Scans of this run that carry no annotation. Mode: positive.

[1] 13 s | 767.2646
strong (>30%): 138.0552 204.0860 321.0500 354.1084 427.0765 427.1356 483.1010
medium (5-30%): 168.0655 279.0405 603.1475

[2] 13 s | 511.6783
strong (>30%): 365.1055
medium (5-30%): 138.0564 168.0630 204.0844 366.1091
weak (<5%): 170.0936 203.0552 305.0838 347.0965 367.1093

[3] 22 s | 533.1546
strong (>30%): 191.0393 272.0646 353.0913 362.0968
medium (5-30%): 182.0332 200.0442 261.0297 263.0598 281.0711 321.0493

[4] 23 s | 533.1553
strong (>30%): 191.0399 263.0605 272.0659 353.0911 362.0971
medium (5-30%): 182.0330 200.0441 279.0406 281.0713 321.0491

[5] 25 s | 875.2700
strong (>30%): 362.0971
medium (5-30%): 363.0984 533.1548
weak (<5%): 353.0927 533.6556

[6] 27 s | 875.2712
strong (>30%): 362.0972
medium (5-30%): 353.0927 363.1016 533.1523
weak (<5%): 533.6544

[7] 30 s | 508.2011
strong (>30%): 120.0809 166.0854 365.1047
medium (5-30%): 121.0849 344.0891
weak (<5%): 127.0384 167.0898 189.0031 204.0836 264.0707

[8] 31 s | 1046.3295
strong (>30%): 362.0971 533.1558
medium (5-30%): 163.0610 325.1109 343.1244 363.1009 365.1049 533.6562 534.1585

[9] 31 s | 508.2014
strong (>30%): 120.0799 166.0869 365.1061
medium (5-30%): 103.0509 121.0861 163.0604 167.0928 204.0828 337.0934 362.0962

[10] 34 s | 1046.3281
strong (>30%): 362.0970 533.1566
medium (5-30%): 343.1219 363.0995 365.1087 533.6603 534.1490
weak (<5%): 163.0623 325.1169 366.1095

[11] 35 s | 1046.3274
strong (>30%): 362.0967 533.1541
medium (5-30%): 163.0594 343.1243 363.0991 365.1053 533.6578 534.1518
weak (<5%): 364.0924

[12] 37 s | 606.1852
strong (>30%): 264.0657 272.0636 362.0966 435.1243
medium (5-30%): 191.0365 200.0394 261.0289 332.0911 363.1014 365.1106

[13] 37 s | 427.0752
strong (>30%): 261.0258 279.0409
medium (5-30%): 138.0548 143.0040 170.9972 177.0071 189.0089 201.0101 219.0156 237.0276

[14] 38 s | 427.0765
strong (>30%): 261.0261 279.0385
medium (5-30%): 189.0058 201.0082 207.0205 219.0110 237.0293 262.0341 272.0714 281.0460

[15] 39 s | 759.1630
strong (>30%): 279.0409 321.0489 435.0554 483.1035 603.1441
medium (5-30%): 261.0238 417.0504 419.0429 484.1062 604.1470

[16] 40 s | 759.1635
strong (>30%): 279.0369 321.0533 435.0644 483.1030 603.1418
medium (5-30%): 261.0273 417.0500 437.0568 441.0957 604.1414

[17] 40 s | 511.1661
strong (>30%): 365.1048 511.1595
medium (5-30%): 138.0562 161.0323 221.0762 261.0309 279.0377 307.0087 321.0556 366.1005

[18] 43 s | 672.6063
strong (>30%): 362.0952
medium (5-30%): 191.0379 272.0646 279.0360 281.0777 303.0289 321.0478 353.0894 365.0947 413.0453

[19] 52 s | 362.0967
strong (>30%): 97.0282 163.0785 164.0222 170.9959 189.0029 191.0432 194.9915 203.0545 219.0135 222.9871

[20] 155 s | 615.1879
strong (>30%): 337.1049
medium (5-30%): 301.0713 338.1100
weak (<5%): 302.0816

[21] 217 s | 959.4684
strong (>30%): 286.1769
medium (5-30%): 183.1540 184.1535 189.1239 211.1491 385.2523 764.9993 858.8857 888.4275
weak (<5%): 143.1157

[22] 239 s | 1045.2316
strong (>30%): 243.1063 280.1682 372.1517 426.2375 485.2337 572.8293 598.3151 645.3377 782.9078 862.4749

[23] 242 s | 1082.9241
strong (>30%): 197.1275 282.1815 356.1916 426.2361 572.3362 743.9103 757.9194 839.4615 862.4775 863.4802

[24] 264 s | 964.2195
strong (>30%): 226.1183 233.1284 328.1742 339.2000 441.2550 454.2640 507.2278 906.4939 906.9819 907.4888

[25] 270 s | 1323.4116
strong (>30%): 1323.4043
medium (5-30%): 169.1343 197.1285 296.1994 325.1857 424.2510 495.2933 509.3112 608.3733 721.4621

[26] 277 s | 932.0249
strong (>30%): 129.1027 183.1488 211.1437 226.1181 245.1254 326.2047 507.2226 640.3790 753.4423 932.0179

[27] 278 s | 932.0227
strong (>30%): 129.1022 183.1501 211.1444 226.1176 245.1294 507.2228 640.3622 640.8742 753.4382 932.0267

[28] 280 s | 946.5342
strong (>30%): 183.1507 185.1631 211.1461 213.1571 310.2155 325.1863 354.1803 453.2432
medium (5-30%): 205.1180 552.3149

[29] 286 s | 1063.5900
strong (>30%): 226.1187 345.1764
medium (5-30%): 227.1160 327.1648 346.1792 408.2568 436.2516 437.2542 697.3652 780.4315

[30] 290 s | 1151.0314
strong (>30%): 183.1472 211.1441 226.1200 268.1643 437.2200 473.2428 578.2952 584.3094 584.8068 777.4650

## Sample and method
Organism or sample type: Homo sapiens
Instrument: maXis
Clinical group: healthy
Extract: methanol-water (4:1)
Material: breast milk
Method: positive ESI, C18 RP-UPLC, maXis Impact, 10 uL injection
